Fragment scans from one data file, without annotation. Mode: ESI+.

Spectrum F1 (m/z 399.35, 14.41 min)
moz 139.9566 y 6, moz 250.0375 y 100, moz 251.1375 y 2, moz 298.1169 y 43, moz 355.0976 y 4, moz 380.3172 y 18, moz 381.1074 y 24, moz 382.1108 y 27

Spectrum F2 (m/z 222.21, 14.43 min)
moz 103.9105 y 100, moz 116.9645 y 5, moz 117.9193 y 9, moz 132.9998 y 3, moz 133.9928 y 6, moz 148.8718 y 2, moz 162.0121 y 5, moz 163.0126 y 20, moz 165.0449 y 3, moz 175.0708 y 6, moz 176.0762 y 6, moz 177.0934 y 29, moz 178.1293 y 5, moz 179.0955 y 5, moz 191.9526 y 5, moz 193.0490 y 2, moz 203.0065 y 53, moz 204.0078 y 19, moz 204.9917 y 12

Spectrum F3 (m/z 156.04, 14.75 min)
moz 70.9676 y 5, moz 74.0591 y 38, moz 96.9740 y 14, moz 98.0310 y 2, moz 111.9932 y 100, moz 129.8640 y 11

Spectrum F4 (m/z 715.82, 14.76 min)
moz 283.1405 y 2, moz 284.3204 y 2, moz 315.3582 y 2, moz 319.2557 y 100, moz 320.3087 y 16, moz 395.3285 y 3, moz 396.2744 y 4, moz 397.2495 y 94, moz 398.2353 y 18, moz 401.1896 y 57, moz 402.1891 y 11, moz 514.7059 y 9, moz 515.3914 y 55, moz 516.4485 y 14, moz 519.4554 y 6, moz 596.3284 y 8, moz 597.2972 y 85, moz 598.3350 y 20, moz 697.3820 y 3

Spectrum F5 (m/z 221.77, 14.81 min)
moz 103.9375 y 100, moz 116.9122 y 2, moz 118.0201 y 11, moz 133.0953 y 3, moz 134.0816 y 2, moz 162.9321 y 9, moz 175.0587 y 8, moz 175.9972 y 2, moz 177.1055 y 19, moz 178.0889 y 2, moz 203.1063 y 41, moz 203.9691 y 15, moz 205.1418 y 5

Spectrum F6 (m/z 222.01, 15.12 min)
moz 103.9831 y 100, moz 105.1309 y 6, moz 116.9627 y 5, moz 118.0187 y 6, moz 133.0556 y 4, moz 133.8987 y 2, moz 135.1399 y 3, moz 162.1289 y 4, moz 163.0715 y 11, moz 175.0592 y 10, moz 176.0752 y 10, moz 177.0654 y 18, moz 178.0512 y 4, moz 178.9994 y 3, moz 203.0385 y 55, moz 204.1253 y 18, moz 205.0787 y 7

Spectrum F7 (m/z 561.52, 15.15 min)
moz 165.1329 y 3, moz 183.1747 y 4, moz 201.0511 y 55, moz 202.1720 y 5, moz 243.0708 y 74, moz 244.1928 y 8, moz 283.2213 y 2, moz 319.1847 y 100, moz 320.2864 y 11, moz 361.1737 y 48, moz 362.2343 y 7, moz 401.1955 y 23, moz 402.3183 y 4, moz 443.1752 y 75, moz 444.2317 y 14, moz 542.2336 y 4, moz 543.3050 y 4, moz 544.3204 y 2

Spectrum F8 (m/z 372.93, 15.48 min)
moz 117.9350 y 29, moz 119.0475 y 9, moz 191.9342 y 36, moz 253.1553 y 5, moz 254.1338 y 46, moz 255.1480 y 100, moz 256.2006 y 17, moz 281.9627 y 6, moz 343.2729 y 4, moz 354.1160 y 7, moz 355.1393 y 14, moz 356.1914 y 2

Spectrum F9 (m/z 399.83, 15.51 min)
moz 135.9428 y 4, moz 140.0562 y 15, moz 202.9366 y 9, moz 219.0500 y 7, moz 220.0129 y 3, moz 250.0473 y 100, moz 251.0852 y 15, moz 252.1441 y 4, moz 264.1559 y 3, moz 270.1790 y 3, moz 284.0936 y 6, moz 285.2119 y 5, moz 298.1165 y 38, moz 299.1459 y 11, moz 356.2456 y 5, moz 381.1750 y 22, moz 382.0394 y 46, moz 383.0853 y 9

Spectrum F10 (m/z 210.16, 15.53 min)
moz 83.9447 y 3, moz 98.0042 y 2, moz 109.9003 y 49, moz 124.1041 y 3, moz 125.0108 y 7, moz 135.9886 y 6, moz 137.9906 y 3, moz 145.9482 y 7, moz 149.9674 y 4, moz 152.0051 y 3, moz 153.0229 y 6, moz 163.9615 y 10, moz 165.0332 y 3, moz 165.9815 y 24, moz 167.1304 y 3, moz 180.9990 y 50, moz 182.0018 y 12, moz 183.1923 y 6, moz 191.0216 y 5, moz 192.0363 y 100, moz 193.0308 y 6, moz 194.1001 y 3

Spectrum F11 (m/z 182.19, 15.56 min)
moz 70.0062 y 3, moz 110.0090 y 6, moz 112.0503 y 5, moz 125.1336 y 2, moz 136.0422 y 26, moz 137.0456 y 3, moz 137.9771 y 17, moz 138.9925 y 3, moz 155.0512 y 5, moz 164.0342 y 100, moz 165.0223 y 11

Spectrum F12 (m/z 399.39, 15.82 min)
moz 136.0464 y 3, moz 140.1105 y 9, moz 187.0478 y 3, moz 203.0131 y 15, moz 219.0198 y 7, moz 250.0090 y 100, moz 251.0889 y 2, moz 252.0961 y 4, moz 264.0889 y 3, moz 270.0893 y 3, moz 283.1141 y 2, moz 284.1134 y 3, moz 285.1782 y 3, moz 297.9725 y 43, moz 301.2543 y 4, moz 354.1596 y 4, moz 380.1675 y 22, moz 381.1707 y 17, moz 382.1091 y 20, moz 383.1973 y 6

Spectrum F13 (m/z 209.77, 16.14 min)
moz 83.9726 y 7, moz 97.9625 y 2, moz 110.0714 y 40, moz 122.0174 y 3, moz 123.1272 y 3, moz 124.9405 y 23, moz 126.0114 y 4, moz 130.0047 y 3, moz 136.0598 y 9, moz 137.8892 y 6, moz 145.9851 y 5, moz 151.9101 y 4, moz 152.9296 y 16, moz 163.8867 y 20, moz 164.9454 y 5, moz 165.9346 y 31, moz 167.1333 y 2, moz 180.9957 y 100, moz 182.0533 y 12, moz 191.0326 y 14, moz 192.0082 y 99, moz 192.9830 y 5

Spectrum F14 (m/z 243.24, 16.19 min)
moz 111.9645 y 2, moz 129.0492 y 6, moz 147.0309 y 2, moz 152.9911 y 3, moz 168.0129 y 5, moz 185.0592 y 4, moz 198.0476 y 3, moz 224.0375 y 11, moz 225.0839 y 100, moz 226.0552 y 23, moz 227.0470 y 12

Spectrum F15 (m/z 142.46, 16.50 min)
moz 73.8904 y 19, moz 74.9274 y 32, moz 75.9385 y 3, moz 95.9334 y 25, moz 96.8883 y 100, moz 97.9791 y 4, moz 100.8781 y 18, moz 114.0055 y 2, moz 123.9121 y 5, moz 125.0122 y 3

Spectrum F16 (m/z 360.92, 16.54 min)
moz 118.0841 y 3, moz 199.0415 y 5, moz 213.8944 y 16, moz 216.9850 y 53, moz 240.0945 y 8, moz 243.1776 y 10, moz 244.1195 y 4, moz 245.1090 y 35, moz 246.1093 y 5, moz 271.1170 y 18, moz 301.2005 y 5, moz 316.0903 y 4, moz 324.2761 y 2, moz 325.0763 y 33, moz 326.1073 y 2, moz 328.2087 y 3, moz 329.1787 y 2, moz 342.2082 y 16, moz 343.1205 y 100, moz 344.1855 y 6

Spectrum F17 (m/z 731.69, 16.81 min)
moz 319.3104 y 71, moz 320.2889 y 41, moz 321.3753 y 7, moz 395.2682 y 5, moz 401.2235 y 37, moz 402.1888 y 26, moz 403.3619 y 5, moz 411.2458 y 36, moz 412.2944 y 56, moz 413.2454 y 14, moz 519.2845 y 15, moz 520.4193 y 27, moz 529.4285 y 16, moz 530.4019 y 54, moz 531.4568 y 25, moz 611.3467 y 17, moz 612.3770 y 100, moz 613.4428 y 31, moz 687.3802 y 5, moz 712.5014 y 10, moz 713.4671 y 14, moz 714.5193 y 3

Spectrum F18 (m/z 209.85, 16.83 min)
moz 83.9983 y 8, moz 109.9015 y 42, moz 122.0912 y 2, moz 124.9548 y 19, moz 126.0113 y 5, moz 135.9777 y 6, moz 138.0016 y 3, moz 140.1241 y 2, moz 146.0271 y 5, moz 150.0918 y 4, moz 152.0146 y 4, moz 152.9532 y 14, moz 163.9664 y 14, moz 165.0993 y 5, moz 166.0004 y 29, moz 167.0990 y 4, moz 180.9931 y 79, moz 182.0865 y 12, moz 191.0662 y 9, moz 192.0047 y 100, moz 193.1479 y 6

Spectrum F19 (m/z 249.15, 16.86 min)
moz 90.8779 y 50, moz 93.0178 y 32, moz 94.0137 y 24, moz 119.0588 y 30, moz 120.9458 y 51, moz 121.9233 y 24, moz 132.9758 y 76, moz 135.0017 y 39, moz 136.0021 y 42, moz 146.9933 y 34, moz 149.9727 y 100, moz 164.1203 y 31, moz 178.0361 y 56, moz 188.9574 y 34, moz 192.0794 y 71, moz 193.0415 y 37, moz 203.1684 y 33, moz 204.1295 y 75, moz 206.1172 y 42, moz 220.1379 y 72, moz 230.0926 y 62, moz 231.0832 y 48

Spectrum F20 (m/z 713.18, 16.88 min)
moz 303.3451 y 6, moz 319.1749 y 100, moz 320.2191 y 9, moz 385.4261 y 5, moz 395.2027 y 85, moz 396.3213 y 13, moz 401.2301 y 60, moz 402.3139 y 6, moz 497.2942 y 10, moz 512.1304 y 6, moz 513.3290 y 55, moz 514.4013 y 14, moz 593.3222 y 8, moz 594.3437 y 6, moz 595.3733 y 80, moz 596.4056 y 17, moz 669.3973 y 17, moz 670.3927 y 12, moz 693.4073 y 5, moz 694.5968 y 6, moz 695.4103 y 12, moz 696.4316 y 6

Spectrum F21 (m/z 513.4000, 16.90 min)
moz 201.1374 y 19, moz 313.3006 y 66, moz 314.1818 y 2, moz 395.3178 y 100, moz 396.4092 y 7

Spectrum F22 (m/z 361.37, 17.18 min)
moz 118.1117 y 3, moz 175.0424 y 2, moz 199.0465 y 3, moz 201.0883 y 4, moz 214.0798 y 11, moz 216.9289 y 57, moz 230.1756 y 4, moz 240.1511 y 6, moz 243.0751 y 4, moz 244.1351 y 3, moz 245.1388 y 59, moz 246.1783 y 3, moz 271.1185 y 23, moz 272.1327 y 3, moz 301.0611 y 7, moz 302.0258 y 4, moz 316.2284 y 3, moz 324.9345 y 70, moz 332.1530 y 4, moz 342.1913 y 12, moz 343.1010 y 100, moz 344.2465 y 21

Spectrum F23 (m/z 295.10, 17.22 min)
moz 110.9126 y 11, moz 130.9611 y 4, moz 157.1713 y 100, moz 157.9701 y 11, moz 174.0136 y 4, moz 276.0788 y 6, moz 277.0370 y 4

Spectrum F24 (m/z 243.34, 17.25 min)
moz 112.0238 y 2, moz 129.0772 y 7, moz 147.0307 y 4, moz 153.0613 y 2, moz 167.9668 y 5, moz 184.0944 y 3, moz 185.0821 y 4, moz 198.0211 y 4, moz 200.1191 y 2, moz 210.2285 y 3, moz 224.0942 y 11, moz 225.1246 y 100, moz 226.0434 y 24, moz 227.0271 y 17

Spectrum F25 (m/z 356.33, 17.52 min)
moz 140.0844 y 28, moz 155.9091 y 4, moz 176.0523 y 100, moz 298.1313 y 8, moz 310.3636 y 4, moz 312.0909 y 5, moz 321.1818 y 4, moz 323.1818 y 5, moz 337.2643 y 15, moz 338.2246 y 23, moz 339.1472 y 28

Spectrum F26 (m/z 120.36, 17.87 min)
moz 57.9598 y 11, moz 59.9680 y 13, moz 71.9118 y 4, moz 73.9813 y 75, moz 93.0297 y 5, moz 101.8603 y 100, moz 103.0004 y 3

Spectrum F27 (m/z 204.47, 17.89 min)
moz 73.9256 y 3, moz 75.9979 y 7, moz 99.9287 y 3, moz 126.0945 y 2, moz 139.9268 y 3, moz 143.0312 y 7, moz 157.8439 y 3, moz 175.0261 y 5, moz 185.0803 y 7, moz 185.9083 y 12, moz 187.0453 y 29, moz 188.0069 y 100

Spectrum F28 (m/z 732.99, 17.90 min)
moz 319.2874 y 74, moz 320.2896 y 17, moz 395.3207 y 15, moz 401.2108 y 30, moz 402.4494 y 9, moz 413.2874 y 54, moz 519.5216 y 16, moz 520.4456 y 18, moz 531.4615 y 51, moz 590.3792 y 11, moz 612.3687 y 9, moz 613.3588 y 100, moz 615.5479 y 8, moz 616.2498 y 23, moz 647.6323 y 14, moz 658.6404 y 8, moz 688.3465 y 21, moz 689.4437 y 25, moz 713.6480 y 17, moz 714.3436 y 31, moz 714.8517 y 7, moz 715.4160 y 7

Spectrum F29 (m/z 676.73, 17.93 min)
moz 303.3018 y 4, moz 321.3033 y 6, moz 338.3112 y 100, moz 339.3139 y 13, moz 535.3998 y 11

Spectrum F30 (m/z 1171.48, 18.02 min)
moz 527.3158 y 5, moz 777.6364 y 3, moz 789.1748 y 8, moz 959.8540 y 6, moz 1025.6287 y 17, moz 1026.4087 y 6, moz 1051.4667 y 100, moz 1052.4696 y 44, moz 1053.5015 y 84, moz 1054.4835 y 16, moz 1055.7273 y 2, moz 1057.2727 y 3, moz 1078.4130 y 8, moz 1079.1819 y 3, moz 1134.5421 y 9, moz 1153.3149 y 44

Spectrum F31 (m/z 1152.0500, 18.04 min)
moz 769.5029 y 4, moz 852.4205 y 3, moz 1008.3990 y 31, moz 1009.5468 y 12, moz 1034.4014 y 100, moz 1035.4457 y 50, moz 1036.4702 y 6, moz 1061.3961 y 5, moz 1094.4741 y 3, moz 1115.4623 y 17, moz 1116.5266 y 12, moz 1117.4996 y 3, moz 1134.3746 y 7, moz 1135.3942 y 3

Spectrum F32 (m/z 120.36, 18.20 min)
moz 57.8962 y 7, moz 59.9026 y 10, moz 71.9290 y 4, moz 73.8896 y 77, moz 92.9789 y 4, moz 101.9324 y 100, moz 102.9634 y 4

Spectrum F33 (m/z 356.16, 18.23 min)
moz 129.9642 y 14, moz 147.0399 y 17, moz 176.0988 y 34, moz 207.9066 y 10, moz 209.1144 y 19, moz 237.1763 y 9, moz 238.0928 y 7, moz 240.0548 y 24, moz 241.2095 y 11, moz 256.0857 y 8, moz 266.2339 y 5, moz 292.2245 y 5, moz 296.1402 y 7, moz 310.1879 y 9, moz 311.2755 y 13, moz 312.1310 y 21, moz 313.0496 y 11, moz 323.1786 y 13, moz 325.2398 y 5, moz 337.2089 y 78, moz 338.2135 y 100, moz 339.1947 y 52

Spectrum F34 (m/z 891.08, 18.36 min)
moz 404.0909 y 3, moz 535.3636 y 3, moz 541.0909 y 3, moz 552.3168 y 14, moz 553.4870 y 100, moz 632.4033 y 7, moz 721.3636 y 3, moz 725.5455 y 3, moz 760.9555 y 6, moz 772.4546 y 3, moz 783.5455 y 3, moz 787.3636 y 4, moz 793.2728 y 3, moz 796.4885 y 8, moz 833.0909 y 3, moz 833.8182 y 3, moz 844.5025 y 8, moz 846.0909 y 3, moz 854.4119 y 7, moz 871.4327 y 19, moz 872.1923 y 13, moz 873.5005 y 9

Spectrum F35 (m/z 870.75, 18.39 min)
moz 303.0426 y 5, moz 338.2800 y 100, moz 339.3403 y 65, moz 392.4030 y 4, moz 419.1014 y 9, moz 420.1362 y 3, moz 424.3619 y 5, moz 475.0506 y 9, moz 476.1682 y 23, moz 500.9543 y 2, moz 528.3195 y 2, moz 641.0899 y 5, moz 680.5941 y 2, moz 708.3123 y 3, moz 723.0682 y 3, moz 753.7072 y 5, moz 790.2325 y 3, moz 794.3210 y 3, moz 827.5896 y 4, moz 852.2594 y 9, moz 852.8007 y 6, moz 853.5282 y 8

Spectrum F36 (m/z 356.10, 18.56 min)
moz 147.0688 y 17, moz 175.1027 y 21, moz 176.0566 y 24, moz 195.1394 y 9, moz 208.0134 y 17, moz 226.0942 y 10, moz 227.0411 y 25, moz 237.1525 y 11, moz 240.2192 y 19, moz 241.1028 y 19, moz 243.1304 y 6, moz 265.1381 y 6, moz 310.1531 y 38, moz 311.2163 y 31, moz 312.1028 y 30, moz 313.2740 y 8, moz 320.2246 y 7, moz 323.1900 y 14, moz 325.1374 y 11, moz 337.1377 y 70, moz 338.1552 y 100, moz 339.1870 y 44

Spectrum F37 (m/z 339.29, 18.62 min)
moz 110.9997 y 2, moz 128.0750 y 3, moz 135.0451 y 3, moz 142.0757 y 3, moz 149.0791 y 3, moz 156.1116 y 3, moz 163.1276 y 3, moz 170.0656 y 3, moz 177.2160 y 3, moz 184.1302 y 5, moz 198.1078 y 5, moz 212.1626 y 5, moz 226.1574 y 7, moz 240.1667 y 6, moz 254.2444 y 7, moz 268.2106 y 6, moz 282.2709 y 4, moz 303.2310 y 49, moz 304.2858 y 12, moz 320.1715 y 3, moz 321.2714 y 100, moz 322.2580 y 22

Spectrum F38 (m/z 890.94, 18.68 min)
moz 394.4088 y 11, moz 483.2727 y 5, moz 547.9488 y 12, moz 553.4564 y 100, moz 589.0491 y 10, moz 684.8182 y 5, moz 718.1380 y 10, moz 719.4083 y 11, moz 725.4115 y 13, moz 767.5455 y 5, moz 800.3636 y 5, moz 819.2728 y 6, moz 852.9091 y 5, moz 858.0474 y 10, moz 871.6364 y 5, moz 872.3348 y 49, moz 874.1818 y 5, moz 876.1348 y 10

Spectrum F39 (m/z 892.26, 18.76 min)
moz 408.3636 y 4, moz 536.5920 y 8, moz 545.3636 y 4, moz 553.4536 y 100, moz 554.5676 y 70, moz 599.7273 y 4, moz 711.0909 y 4, moz 721.1818 y 5, moz 745.4186 y 10, moz 754.4055 y 9, moz 771.8182 y 4, moz 804.6364 y 4, moz 815.3636 y 4, moz 872.7273 y 4, moz 873.5259 y 34, moz 874.4949 y 12

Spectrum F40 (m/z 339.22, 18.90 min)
moz 123.0855 y 2, moz 128.1035 y 2, moz 135.0244 y 2, moz 142.0836 y 3, moz 148.9972 y 4, moz 156.0251 y 3, moz 163.0834 y 3, moz 170.0662 y 4, moz 177.0704 y 3, moz 184.1002 y 3, moz 191.1996 y 3, moz 198.1755 y 5, moz 212.1488 y 6, moz 226.1820 y 6, moz 240.2147 y 7, moz 254.1717 y 6, moz 268.2509 y 6, moz 282.3383 y 4, moz 303.2904 y 53, moz 304.2634 y 11, moz 321.1842 y 100, moz 322.2412 y 20

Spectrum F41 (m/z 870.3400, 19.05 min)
moz 303.3717 y 4, moz 321.2753 y 5, moz 338.2787 y 100, moz 339.3776 y 50, moz 424.4127 y 5, moz 475.0446 y 14, moz 476.0038 y 15, moz 640.9575 y 2, moz 682.1915 y 3

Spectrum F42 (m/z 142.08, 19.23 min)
moz 73.9052 y 17, moz 74.8866 y 52, moz 95.9195 y 21, moz 96.9208 y 100, moz 97.9059 y 2, moz 100.8960 y 9, moz 114.9548 y 2, moz 122.9792 y 3, moz 123.9893 y 4

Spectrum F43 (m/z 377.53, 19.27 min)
moz 161.0997 y 13, moz 229.9035 y 100, moz 230.9222 y 9, moz 237.1858 y 12, moz 238.0630 y 26, moz 243.1624 y 10, moz 245.0509 y 11, moz 252.2218 y 9, moz 261.1122 y 29, moz 262.1291 y 17, moz 263.2099 y 15, moz 279.1132 y 11, moz 332.0399 y 33, moz 333.1671 y 16, moz 334.1370 y 14, moz 341.1959 y 19, moz 350.3388 y 25, moz 358.1880 y 44, moz 359.1397 y 72, moz 360.2783 y 40, moz 361.3152 y 16, moz 367.7017 y 9

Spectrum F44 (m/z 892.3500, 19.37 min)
moz 553.4680 y 52, moz 554.4643 y 100, moz 662.1276 y 11, moz 663.1818 y 4, moz 717.0441 y 12, moz 739.4142 y 9, moz 745.2728 y 4, moz 750.9623 y 11, moz 775.9213 y 17, moz 804.6364 y 4, moz 847.5455 y 4, moz 853.1818 y 4, moz 856.6246 y 16, moz 860.0479 y 11, moz 872.7273 y 4, moz 873.2293 y 10, moz 874.7391 y 14, moz 875.6364 y 4

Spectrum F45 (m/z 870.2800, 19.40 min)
moz 303.1377 y 3, moz 338.2912 y 100, moz 339.4050 y 29, moz 419.2205 y 6, moz 474.9936 y 19, moz 476.1129 y 17, moz 641.1121 y 4, moz 851.3575 y 4, moz 852.3181 y 2, moz 852.9197 y 2

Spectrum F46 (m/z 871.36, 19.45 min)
moz 322.2727 y 2, moz 338.2926 y 100, moz 339.3346 y 80, moz 340.3707 y 43, moz 427.0909 y 3, moz 442.0909 y 2, moz 475.1765 y 23, moz 476.1470 y 20, moz 477.0784 y 12, moz 552.0909 y 3, moz 553.0909 y 2, moz 585.3636 y 2, moz 656.4545 y 3, moz 667.1323 y 5, moz 679.2728 y 3, moz 705.0909 y 2, moz 705.6791 y 12, moz 709.0909 y 2, moz 723.0739 y 8, moz 813.3636 y 3, moz 837.8182 y 2, moz 853.3298 y 13

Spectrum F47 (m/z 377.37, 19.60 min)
moz 140.0568 y 10, moz 197.1416 y 18, moz 222.0977 y 13, moz 229.7971 y 100, moz 237.1268 y 15, moz 243.9522 y 11, moz 245.1718 y 13, moz 250.0516 y 13, moz 261.0208 y 52, moz 262.3030 y 12, moz 264.1238 y 13, moz 288.3303 y 9, moz 304.3281 y 10, moz 320.3832 y 11, moz 331.3633 y 11, moz 332.1444 y 19, moz 333.8444 y 12, moz 344.9391 y 18, moz 358.2200 y 58, moz 359.2961 y 56, moz 360.2885 y 56, moz 361.3444 y 9

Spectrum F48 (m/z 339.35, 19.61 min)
moz 135.1114 y 3, moz 142.0418 y 2, moz 149.0430 y 3, moz 156.1033 y 3, moz 158.9270 y 3, moz 163.0679 y 4, moz 170.0337 y 5, moz 176.9960 y 3, moz 184.0212 y 4, moz 191.9563 y 3, moz 198.1184 y 5, moz 207.2464 y 3, moz 212.1280 y 6, moz 226.2467 y 6, moz 240.1286 y 7, moz 254.2379 y 6, moz 282.3003 y 4, moz 303.2669 y 52, moz 304.2533 y 11, moz 320.2716 y 5, moz 321.2701 y 100, moz 322.2435 y 22

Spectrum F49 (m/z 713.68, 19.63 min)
moz 319.2492 y 100, moz 320.2744 y 22, moz 331.9535 y 11, moz 395.3257 y 75, moz 401.3095 y 45, moz 483.6834 y 15, moz 513.3777 y 54, moz 532.3525 y 12, moz 582.5729 y 12, moz 595.4963 y 44, moz 596.4004 y 35, moz 599.2722 y 22, moz 632.7723 y 11, moz 647.7274 y 15, moz 657.6855 y 11, moz 661.9788 y 16, moz 669.3510 y 43, moz 670.4576 y 18, moz 691.6462 y 14, moz 693.8484 y 28, moz 695.4374 y 56, moz 696.4417 y 47

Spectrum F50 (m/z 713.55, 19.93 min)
moz 319.1935 y 100, moz 380.7647 y 7, moz 386.3124 y 7, moz 395.2596 y 64, moz 396.3633 y 24, moz 398.7756 y 7, moz 401.3298 y 95, moz 402.3642 y 12, moz 460.4882 y 7, moz 497.1865 y 41, moz 513.2944 y 88, moz 514.4615 y 23, moz 594.3204 y 13, moz 595.3655 y 80, moz 596.5070 y 26, moz 612.3833 y 13, moz 669.4450 y 58, moz 670.4550 y 18, moz 671.4777 y 38, moz 694.4590 y 26, moz 695.5637 y 77, moz 696.4871 y 15

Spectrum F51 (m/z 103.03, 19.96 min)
moz 59.9485 y 18, moz 69.8849 y 4, moz 71.9492 y 10, moz 73.0058 y 3, moz 83.8714 y 100, moz 84.9726 y 25, moz 86.0202 y 6

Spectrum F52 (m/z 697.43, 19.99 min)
moz 360.3592 y 80, moz 368.3636 y 5, moz 478.0479 y 8, moz 528.5455 y 4, moz 549.4426 y 57, moz 550.4011 y 34, moz 551.5103 y 55, moz 552.5118 y 13, moz 554.5050 y 8, moz 579.5056 y 13, moz 583.5438 y 16, moz 607.2189 y 8, moz 622.4060 y 9, moz 629.0000 y 5, moz 636.2253 y 8, moz 652.4261 y 33, moz 653.3743 y 12, moz 655.2342 y 32, moz 664.5108 y 13, moz 678.2980 y 20, moz 679.2150 y 100, moz 680.4285 y 51

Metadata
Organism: Streptomyces coelicolor
Instrument: LTQ FT
Preparation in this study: nanoDESI-MS directly from colonies on agar; polar and non-polar extraction solvents; LTQ FT instrument.
Treatment: HYM signaling metabolite
Material: colony on agar
Method: nanoDESI-MS non-polar
Time: day 4
Dataset: Streptomyces coelicolor vs. bacterial signaling molecules
Accession: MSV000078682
